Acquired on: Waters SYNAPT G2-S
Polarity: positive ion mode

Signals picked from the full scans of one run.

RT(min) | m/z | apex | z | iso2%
9.95 | 328.355 | 6.5e3 | - | -
9.95 | 637.462 | 5.9e3 | 2 | -
9.95 | 413.264 | 5.8e3 | - | -
9.95 | 806.231 | 5.5e3 | 1 | -
9.95 | 816.633 | 5.4e3 | 1 | -
9.95 | 1036.761 | 5.3e3 | 1 | -
9.95 | 794.257 | 5.3e3 | - | -
9.95 | 780.244 | 5.2e3 | - | -
9.95 | 782.257 | 4.2e3 | 1 | -
9.95 | 133.086 | 4.0e3 | - | -
9.95 | 684.556 | 4.0e3 | - | -
9.95 | 749.509 | 3.8e3 | - | -
9.95 | 367.106 | 3.8e3 | - | -
9.95 | 948.702 | 3.7e3 | 1 | -
9.95 | 881.591 | 3.6e3 | - | -
9.95 | 724.213 | 3.4e3 | - | -
9.95 | 1101.716 | 3.4e3 | 1 | -
9.95 | 596.502 | 3.3e3 | - | -
9.95 | 831.215 | 3.2e3 | - | -
9.95 | 969.640 | 2.8e3 | - | -
9.95 | 751.505 | 2.5e3 | - | -
9.95 | 751.577 | 1.9e3 | - | -
9.95 | 752.054 | 1.8e3 | - | -
9.95 | 760.452 | 1.5e3 | - | -
9.97 | 411.370 | 6.2e3 | - | -
9.97 | 948.715 | 5.1e3 | 1 | -
9.97 | 1080.787 | 5.0e3 | - | -
9.97 | 1168.839 | 5.0e3 | 1 | -
9.97 | 1124.814 | 4.7e3 | - | -
9.97 | 728.580 | 4.7e3 | - | -
9.97 | 772.605 | 4.5e3 | - | -
9.97 | 860.660 | 4.5e3 | 1 | -
9.97 | 615.447 | 3.6e3 | 1 | -
9.97 | 1057.698 | 2.9e3 | - | -
9.97 | 793.541 | 2.9e3 | - | -
9.97 | 837.563 | 2.6e3 | - | -
9.97 | 485.354 | 2.6e3 | - | -
9.97 | 520.330 | 2.0e3 | - | -
9.99 | 419.312 | 4.6e3 | - | -
9.99 | 640.532 | 3.5e3 | - | -
9.99 | 552.477 | 3.3e3 | - | -
9.99 | 330.334 | 3.0e3 | - | -
9.99 | 392.385 | 2.7e3 | - | -
9.99 | 601.357 | 1.8e3 | - | -
9.99 | 401.341 | 1.5e3 | - | -
10.00 | 471.282 | 5.7e3 | - | -
10.00 | 509.318 | 5.3e3 | - | -
10.00 | 300.324 | 4.0e3 | - | -
10.00 | 885.299 | 3.5e3 | 1 | -
10.00 | 679.441 | 3.0e3 | - | -
10.00 | 465.334 | 2.6e3 | - | -
10.00 | 356.349 | 2.3e3 | - | -
10.02 | 298.345 | 6.2e3 | - | -
10.02 | 1027.637 | 5.0e3 | 1 | -
10.02 | 416.370 | 4.8e3 | - | -
10.02 | 376.354 | 4.7e3 | - | -
10.02 | 707.480 | 4.5e3 | - | -
10.02 | 332.908 | 3.7e3 | - | -
10.02 | 372.344 | 3.5e3 | - | -
10.02 | 327.251 | 2.2e3 | - | -
10.02 | 508.371 | 2.0e3 | - | -
10.04 | 346.344 | 6.4e3 | - | -
10.04 | 362.303 | 5.8e3 | 1 | -
10.04 | 318.313 | 5.7e3 | - | -
10.04 | 569.359 | 4.5e3 | - | -
10.04 | 685.444 | 3.7e3 | - | -
10.04 | 330.313 | 3.2e3 | - | -
10.04 | 366.289 | 3.2e3 | - | -
10.04 | 228.267 | 2.8e3 | - | -
10.06 | 400.376 | 6.7e3 | - | -
10.06 | 332.664 | 6.0e3 | 3 | -
10.06 | 700.569 | 5.3e3 | 1 | -
10.06 | 408.360 | 4.6e3 | - | -
10.06 | 333.308 | 4.2e3 | - | -
10.06 | 364.317 | 4.0e3 | - | -
10.06 | 332.832 | 3.5e3 | - | -
10.06 | 563.404 | 3.4e3 | - | -
10.06 | 332.843 | 3.1e3 | - | -
10.06 | 374.374 | 2.7e3 | - | -
10.07 | 214.252 | 6.5e3 | - | -
10.07 | 248.236 | 6.2e3 | - | -
10.07 | 242.282 | 5.6e3 | - | -
10.07 | 478.318 | 5.2e3 | - | -
10.07 | 565.416 | 5.1e3 | - | -
10.07 | 659.424 | 3.4e3 | - | -
10.07 | 1188.426 | 3.2e3 | - | -
10.07 | 750.517 | 3.0e3 | - | -
10.07 | 332.774 | 2.8e3 | - | -
10.09 | 735.508 | 6.9e3 | - | -
10.09 | 749.521 | 6.6e3 | 1 | -
10.09 | 1033.757 | 5.1e3 | 1 | -
10.09 | 923.203 | 4.6e3 | - | -
10.09 | 360.334 | 4.6e3 | - | -
10.09 | 686.550 | 4.0e3 | - | -
10.09 | 777.550 | 3.7e3 | - | -
10.09 | 675.465 | 3.6e3 | - | -
10.09 | 444.402 | 3.3e3 | - | -
10.09 | 778.563 | 3.2e3 | - | -
10.09 | 547.396 | 3.1e3 | - | -
10.09 | 551.402 | 3.0e3 | - | -
10.09 | 704.486 | 2.5e3 | - | -
10.11 | 369.382 | 7.0e3 | - | -
10.11 | 603.434 | 6.7e3 | - | -
10.11 | 718.520 | 6.0e3 | - | -
10.11 | 577.419 | 5.8e3 | - | -
10.11 | 607.387 | 4.9e3 | - | -
10.11 | 715.491 | 4.2e3 | - | -
10.11 | 900.638 | 3.0e3 | - | -
10.11 | 944.300 | 2.5e3 | - | -
10.12 | 728.595 | 6.7e3 | 1 | -
10.12 | 1019.777 | 6.6e3 | 1 | -
10.12 | 742.611 | 5.9e3 | 1 | -
10.12 | 756.627 | 5.9e3 | - | -
10.12 | 366.406 | 5.5e3 | - | -
10.12 | 593.411 | 5.3e3 | - | -
10.12 | 700.558 | 5.2e3 | - | -
10.12 | 617.450 | 4.3e3 | - | -
10.12 | 548.471 | 4.1e3 | - | -
10.12 | 332.303 | 4.1e3 | - | -
10.12 | 716.518 | 3.5e3 | - | -
10.12 | 741.512 | 3.2e3 | - | -
10.15 | 694.590 | 6.8e3 | - | -
10.15 | 652.545 | 6.4e3 | - | -
10.15 | 896.658 | 6.0e3 | 1 | -
10.15 | 693.568 | 5.6e3 | - | -
10.15 | 675.196 | 5.4e3 | - | -
10.15 | 682.556 | 5.1e3 | - | -
10.15 | 537.529 | 4.5e3 | - | -
10.15 | 787.608 | 4.5e3 | - | -
10.15 | 489.052 | 4.0e3 | - | -
10.15 | 993.738 | 3.8e3 | - | -
10.15 | 394.437 | 3.8e3 | - | -
10.15 | 989.722 | 3.6e3 | - | -
10.15 | 268.976 | 3.5e3 | - | -
10.15 | 591.491 | 3.5e3 | - | -
10.15 | 442.322 | 3.4e3 | - | -
10.15 | 909.646 | 3.3e3 | - | -
10.17 | 696.569 | 6.9e3 | 1 | -
10.17 | 553.504 | 6.7e3 | - | -
10.17 | 704.510 | 5.4e3 | - | -
10.17 | 784.657 | 4.8e3 | - | -
10.17 | 221.083 | 4.5e3 | - | -
10.17 | 325.271 | 4.4e3 | - | -
10.17 | 510.307 | 4.4e3 | - | -
10.17 | 777.563 | 4.4e3 | - | -
10.17 | 511.395 | 4.2e3 | - | -
10.17 | 497.379 | 3.7e3 | - | -
10.17 | 397.292 | 3.6e3 | - | -
10.17 | 602.518 | 3.2e3 | - | -
10.17 | 647.457 | 3.0e3 | - | -
10.17 | 965.705 | 3.0e3 | - | -
10.19 | 710.586 | 7.0e3 | - | -
10.19 | 589.514 | 6.4e3 | - | -
10.19 | 732.547 | 6.4e3 | - | -
10.19 | 659.495 | 6.4e3 | - | -
10.19 | 621.478 | 5.7e3 | - | -
10.19 | 1005.796 | 4.9e3 | 1 | -
10.19 | 411.307 | 4.8e3 | - | -
10.19 | 666.553 | 3.8e3 | - | -
10.20 | 721.602 | 6.7e3 | - | -
10.20 | 735.617 | 6.7e3 | - | -
10.20 | 422.468 | 6.5e3 | - | -
10.20 | 652.584 | 5.7e3 | - | -
10.20 | 788.597 | 5.7e3 | - | -
10.20 | 355.281 | 5.7e3 | - | -
10.20 | 718.533 | 5.5e3 | - | -
10.20 | 732.518 | 5.3e3 | - | -
10.20 | 707.514 | 4.9e3 | - | -
10.20 | 839.624 | 4.4e3 | - | -
10.20 | 785.558 | 4.3e3 | - | -
10.20 | 692.649 | 4.1e3 | - | -
10.20 | 1016.680 | 3.7e3 | - | -
10.20 | 207.031 | 3.3e3 | - | -
10.22 | 785.570 | 6.6e3 | - | -
10.22 | 415.034 | 6.4e3 | - | -
10.22 | 749.631 | 6.2e3 | - | -
10.22 | 738.615 | 5.5e3 | - | -
10.22 | 439.338 | 5.4e3 | - | -
10.22 | 799.579 | 5.0e3 | - | -
10.22 | 675.489 | 4.2e3 | - | -
10.22 | 665.582 | 4.0e3 | - | -
10.22 | 764.636 | 3.8e3 | - | -
10.22 | 399.321 | 3.3e3 | - | -
10.24 | 453.353 | 6.6e3 | - | -
10.24 | 273.256 | 6.3e3 | - | -
10.24 | 735.541 | 6.0e3 | - | -
10.24 | 648.622 | 5.2e3 | - | -
10.24 | 684.644 | 5.2e3 | - | -
10.24 | 631.550 | 4.9e3 | - | -
10.24 | 968.717 | 4.3e3 | - | -
10.24 | 326.963 | 2.9e3 | - | -
10.26 | 752.632 | 5.7e3 | 1 | -
10.26 | 703.517 | 5.2e3 | - | -
10.26 | 467.369 | 4.7e3 | - | -
10.26 | 812.689 | 3.7e3 | - | -
10.27 | 682.590 | 6.6e3 | 1 | -
10.27 | 652.579 | 6.5e3 | 1 | -
10.27 | 635.495 | 4.7e3 | - | -
10.27 | 309.277 | 3.9e3 | - | -
10.27 | 774.560 | 3.7e3 | - | -
